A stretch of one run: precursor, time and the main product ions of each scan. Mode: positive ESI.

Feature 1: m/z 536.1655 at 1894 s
strong [20-100%]: 149.045, 281.051, 299.062, 415.037. weak [0-20%]: 117.070, 167.056, 221.084, 223.064, 239.095, 341.018, 344.976, 359.029.

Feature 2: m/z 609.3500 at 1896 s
strong [20-100%]: 355.113, 524.412, 591.361. weak [0-20%]: 267.058, 279.194, 281.126, 371.273, 383.196, 457.329, 489.360, 525.468, 535.497, 549.535, 551.488, 553.472, 577.333, 592.419, 593.363.

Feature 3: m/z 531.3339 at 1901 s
strong [20-100%]: 475.315, 513.436. weak [0-20%]: 411.303, 471.334, 473.380, 512.725, 514.372.

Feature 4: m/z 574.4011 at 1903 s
strong [20-100%]: 514.375, 515.359, 516.474, 539.380, 555.781, 556.474, 557.425. weak [0-20%]: 357.324, 424.513, 437.346, 439.347, 441.536, 455.390, 469.338, 471.310, 486.568, 487.360, 489.306, 493.962, 495.133, 500.395, 513.493, 517.432, 529.295, 530.389, 531.379, 532.378, 538.450.

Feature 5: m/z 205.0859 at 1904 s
strong [20-100%]: 121.149, 135.015, 145.188, 149.053, 163.116, 188.200. weak [0-20%]: 81.070, 89.008, 102.879, 109.122, 137.080, 144.099, 147.014, 149.942, 159.137, 164.039, 177.191, 202.235.

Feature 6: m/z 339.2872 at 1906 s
strong [20-100%]: 321.314. weak [0-20%]: 95.057, 135.117, 137.104, 181.081, 217.126, 219.142, 235.194, 237.221, 243.291, 247.239, 261.182, 279.212, 283.277, 304.359, 322.274.

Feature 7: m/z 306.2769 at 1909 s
strong [20-100%]: 166.106, 250.223, 288.081, 289.133. weak [0-20%]: 123.116, 136.876, 163.032, 164.097, 175.181, 177.211, 186.198, 210.874, 217.239, 222.162, 232.096, 235.209, 243.155, 260.103, 264.133, 277.186, 292.268, 303.287.

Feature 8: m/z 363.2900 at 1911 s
strong [20-100%]: 222.259, 223.218, 247.209, 306.279, 307.277, 345.295. weak [0-20%]: 149.081, 195.144, 230.250, 237.256, 251.260, 265.192, 279.296, 293.344, 303.299, 305.261, 317.370, 327.319, 331.320, 346.334.

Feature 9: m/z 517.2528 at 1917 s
strong [20-100%]: 321.137, 323.129. weak [0-20%]: 117.022, 439.249, 499.375.

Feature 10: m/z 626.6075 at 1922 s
strong [20-100%]: 284.339, 550.380, 566.495, 591.486, 608.511, 609.477. weak [0-20%]: 221.130, 223.168, 399.420, 400.243, 432.318, 455.046, 494.444, 495.473, 496.429, 510.453, 521.523, 522.635, 529.509, 539.377, 541.475, 552.612, 563.480, 567.473, 568.430, 570.522, 581.611, 590.547.

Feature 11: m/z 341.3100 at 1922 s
strong [20-100%]: 267.255, 323.289. weak [0-20%]: 97.116, 249.238, 285.250, 305.302.

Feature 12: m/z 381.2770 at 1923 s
strong [20-100%]: 363.279. weak [0-20%]: 123.080, 151.134, 191.154, 193.143, 195.103, 209.176, 223.094, 237.197, 251.164, 265.205, 279.192, 282.309, 289.279, 293.219, 303.281, 307.195, 321.251, 322.263, 323.253, 325.248, 335.302, 339.415, 345.326, 364.332.

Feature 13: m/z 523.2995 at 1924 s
strong [20-100%]: 195.068, 221.088, 325.161, 401.187, 505.349. weak [0-20%]: 193.052, 207.165, 309.261, 463.317, 504.730, 506.393.

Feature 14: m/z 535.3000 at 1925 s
strong [20-100%]: 415.282, 517.452. weak [0-20%]: 167.196, 193.116, 207.112, 297.182, 309.176, 311.281, 327.222, 337.254, 399.374, 413.227, 457.284, 475.484, 518.392.

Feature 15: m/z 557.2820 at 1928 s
strong [20-100%]: 363.156, 497.406, 538.561, 539.445, 540.364. weak [0-20%]: 283.349, 300.293, 329.232, 345.209, 361.191, 362.257, 365.317, 369.353, 371.297, 425.410, 427.342, 437.459, 483.532, 498.684, 499.522, 501.442, 511.372, 512.492, 513.457, 520.721, 521.401, 547.961, 549.136.

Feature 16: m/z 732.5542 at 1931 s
strong [20-100%]: 184.035, 714.589. weak [0-20%]: 184.798, 715.510, 732.549.

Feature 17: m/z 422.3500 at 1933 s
strong [20-100%]: 164.107, 165.111, 166.114, 422.355. weak [0-20%]: 105.070, 106.073, 283.282, 284.286, 301.293, 302.297, 386.332, 404.343.

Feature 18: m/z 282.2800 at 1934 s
strong [20-100%]: 247.233, 264.285, 265.317. weak [0-20%]: 123.125, 135.061, 198.169, 212.201, 252.245.

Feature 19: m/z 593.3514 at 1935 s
strong [20-100%]: 263.112, 455.336, 575.434, 585.057. weak [0-20%]: 281.154, 311.274, 323.310, 337.245, 353.213, 365.318, 441.285, 456.352, 457.356, 461.366, 463.404, 473.328, 475.451, 505.451, 532.594, 533.574, 535.410, 537.349, 549.467, 557.411, 574.612, 576.539, 577.273, 585.669.

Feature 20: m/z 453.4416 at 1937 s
strong [20-100%]: 233.122, 435.392, 436.425. weak [0-20%]: 191.216, 223.156, 232.248, 243.207, 244.146, 249.187, 323.214, 331.196, 341.364, 351.412, 353.380, 365.341, 366.385, 379.365, 393.382, 395.302, 396.327, 397.385, 407.263, 409.444, 411.431, 417.454, 418.395.

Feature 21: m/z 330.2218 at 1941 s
strong [20-100%]: 210.145, 312.335, 313.152. weak [0-20%]: 209.102, 274.114, 300.307.

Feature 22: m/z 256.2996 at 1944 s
strong [20-100%]: 220.228, 221.169, 238.154, 239.159. weak [0-20%]: 137.121, 139.065, 156.160, 170.164, 195.054, 196.203, 197.176, 199.238, 206.096, 210.098, 214.188, 224.200, 228.169, 228.984.

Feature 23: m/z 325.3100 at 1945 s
strong [20-100%]: 91.054, 105.034, 105.070, 307.300, 325.307. weak [0-20%]: 95.086, 97.101, 109.101, 111.117, 117.070, 121.101, 123.117, 125.096, 135.117, 137.133, 143.086, 149.133, 163.149, 169.101, 193.102, 195.117, 205.102, 219.117, 221.096, 247.112, 247.148, 289.289, 307.151.

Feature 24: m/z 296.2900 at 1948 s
strong [20-100%]: 97.072, 111.105, 125.076, 139.092, 142.051, 153.165, 156.082, 167.157, 170.174, 184.172, 198.240, 212.202, 226.177, 240.242, 254.293, 278.326, 279.239. weak [0-20%]: 57.026, 109.114, 168.193, 169.173, 217.107, 218.112, 235.845, 236.966, 251.244, 260.206, 268.275.

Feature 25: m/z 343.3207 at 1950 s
strong [20-100%]: 97.104, 111.064, 125.156, 153.135, 251.313, 325.349, 326.276. weak [0-20%]: 76.096, 91.055, 119.150, 141.182, 147.093, 155.114, 167.182, 181.178, 209.217, 223.158, 231.247, 239.218, 243.151, 253.261, 287.299, 297.959, 299.365, 310.736, 336.033.

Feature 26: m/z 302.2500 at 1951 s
strong [20-100%]: 284.315.

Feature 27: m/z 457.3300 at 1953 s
strong [20-100%]: 401.224.

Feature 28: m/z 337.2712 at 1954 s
strong [20-100%]: 319.306. weak [0-20%]: 95.110, 111.078, 123.066, 137.162, 151.166, 165.153, 169.142, 179.148, 183.138, 193.204, 197.179, 211.248, 221.208, 225.217, 233.226, 239.235, 249.276, 253.317, 259.208, 263.254, 267.261, 281.301, 291.322, 301.353, 320.237.

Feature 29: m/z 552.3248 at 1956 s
strong [20-100%]: 341.116, 534.422, 535.398. weak [0-20%]: 184.049, 283.165, 296.207, 432.415, 467.277, 489.476, 492.475, 494.522, 496.324, 517.343, 520.425.

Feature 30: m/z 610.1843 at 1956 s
strong [20-100%]: 221.084, 285.010, 299.062, 355.070. weak [0-20%]: 149.045, 167.056, 239.095, 281.051, 311.295, 344.977, 400.985, 415.037, 418.996.

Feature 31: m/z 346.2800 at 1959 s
strong [20-100%]: 201.128, 202.131, 346.280. weak [0-20%]: 173.096, 174.100, 219.138.

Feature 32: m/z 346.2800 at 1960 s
strong [20-100%]: 201.106, 202.135, 346.276. weak [0-20%]: 173.101, 207.200, 219.219, 220.182, 311.251, 328.306, 329.206.

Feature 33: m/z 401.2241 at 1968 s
strong [20-100%]: 345.162, 401.224. weak [0-20%]: 289.099, 311.295, 312.298, 365.321, 383.331.

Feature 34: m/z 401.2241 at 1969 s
strong [20-100%]: 311.362, 345.241, 383.378. weak [0-20%]: 193.186, 239.252, 312.324, 323.303, 346.197, 365.377, 382.409, 384.411.

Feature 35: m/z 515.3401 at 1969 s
strong [20-100%]: 441.256, 459.266. weak [0-20%]: 347.141, 385.193, 403.204.

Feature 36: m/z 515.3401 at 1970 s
strong [20-100%]: 441.293, 459.298. weak [0-20%]: 497.422.

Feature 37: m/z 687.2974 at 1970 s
strong [20-100%]: 331.086, 387.149, 575.173, 631.236, 687.298. weak [0-20%]: 198.992, 373.242, 519.111.

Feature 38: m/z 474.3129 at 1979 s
strong [20-100%]: 418.327, 457.396. weak [0-20%]: 325.356, 362.225, 417.391, 455.554, 456.413.

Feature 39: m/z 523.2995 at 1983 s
strong [20-100%]: 325.233, 401.251. weak [0-20%]: 117.043, 193.118, 221.113, 309.212, 505.377.

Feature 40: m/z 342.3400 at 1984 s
strong [20-100%]: 324.307. weak [0-20%]: 298.293, 314.351, 325.292.

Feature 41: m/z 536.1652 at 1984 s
strong [20-100%]: 149.045, 281.051, 299.062, 415.037. weak [0-20%]: 117.070, 167.056, 221.084, 223.063, 239.095, 341.018, 344.976, 359.029, 395.353.

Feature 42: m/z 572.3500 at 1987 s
strong [20-100%]: 537.510, 554.533, 555.417, 563.603. weak [0-20%]: 332.275, 350.255, 367.247, 383.357, 411.387, 453.331, 460.439, 474.688, 485.351, 487.328, 493.380, 495.231, 496.379, 497.367, 498.384, 512.414, 513.447, 514.408, 515.349, 516.288, 519.538, 536.440, 544.691, 553.527.

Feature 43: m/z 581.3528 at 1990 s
strong [20-100%]: 298.301, 525.324, 563.520. weak [0-20%]: 284.294, 505.435, 519.388, 520.423, 521.453, 523.564, 562.649, 564.454.

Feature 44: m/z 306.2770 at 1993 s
strong [20-100%]: 249.998, 260.229, 262.230, 288.263, 289.182. weak [0-20%]: 81.096, 83.104, 148.076, 151.967, 154.067, 161.103, 164.214, 175.214, 179.112, 183.142, 186.219, 189.216, 192.233, 200.133, 217.215, 221.254, 232.202, 233.289, 242.952, 263.018, 278.235, 289.791, 300.262.

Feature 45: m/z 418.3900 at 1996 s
strong [20-100%]: 112.996, 130.996, 362.240, 400.328, 401.275. weak [0-20%]: 95.048, 99.101, 193.185, 219.183, 296.220, 297.256, 298.117, 358.270, 360.202, 371.347, 372.296, 382.335, 383.290.

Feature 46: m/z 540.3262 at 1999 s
strong [20-100%]: 505.362, 522.345, 523.275. weak [0-20%]: 201.145, 283.104, 284.256, 325.255, 327.191, 420.334, 455.332, 480.464, 482.496, 495.470, 504.555, 507.193, 524.149.

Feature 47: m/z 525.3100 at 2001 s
strong [20-100%]: 326.228, 327.217, 402.254, 403.268, 507.405. weak [0-20%]: 117.109, 118.053, 193.073, 194.113, 221.117, 222.109, 297.198, 310.268, 311.274, 325.172, 401.379, 447.373, 457.490, 465.447, 467.306, 469.255, 506.558, 508.349.

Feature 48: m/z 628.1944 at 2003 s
strong [20-100%]: 415.333, 516.525, 543.236, 568.320, 570.377, 583.672, 609.828, 610.524, 611.447. weak [0-20%]: 341.299, 371.223, 382.418, 388.258, 393.279, 398.210, 416.382, 474.479, 497.547, 526.493, 530.598, 550.350, 565.374, 569.447, 572.519, 575.656, 592.600, 593.442, 596.477.

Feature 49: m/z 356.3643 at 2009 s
strong [20-100%]: 295.300, 338.342. weak [0-20%]: 285.010, 286.011, 296.331, 310.311.

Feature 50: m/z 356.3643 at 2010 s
strong [20-100%]: 295.311, 338.370, 356.362. weak [0-20%]: 310.369, 339.303.

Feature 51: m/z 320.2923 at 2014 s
strong [20-100%]: 302.330, 320.293. weak [0-20%]: 123.078, 124.139, 135.131, 151.152, 177.133, 193.193, 200.199, 220.042, 235.246, 236.202, 240.868, 260.288, 266.280, 276.226, 278.227, 284.290, 303.183, 311.842.

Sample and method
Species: Homo sapiens
Acquired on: LTQ Orbitrap Velos
Extract: MPLEx chloroform/methanol, lipid phase
Material: primary human airway epithelial cells
Treatment: mock infection
Method: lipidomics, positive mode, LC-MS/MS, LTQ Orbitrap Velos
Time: 36 h
Data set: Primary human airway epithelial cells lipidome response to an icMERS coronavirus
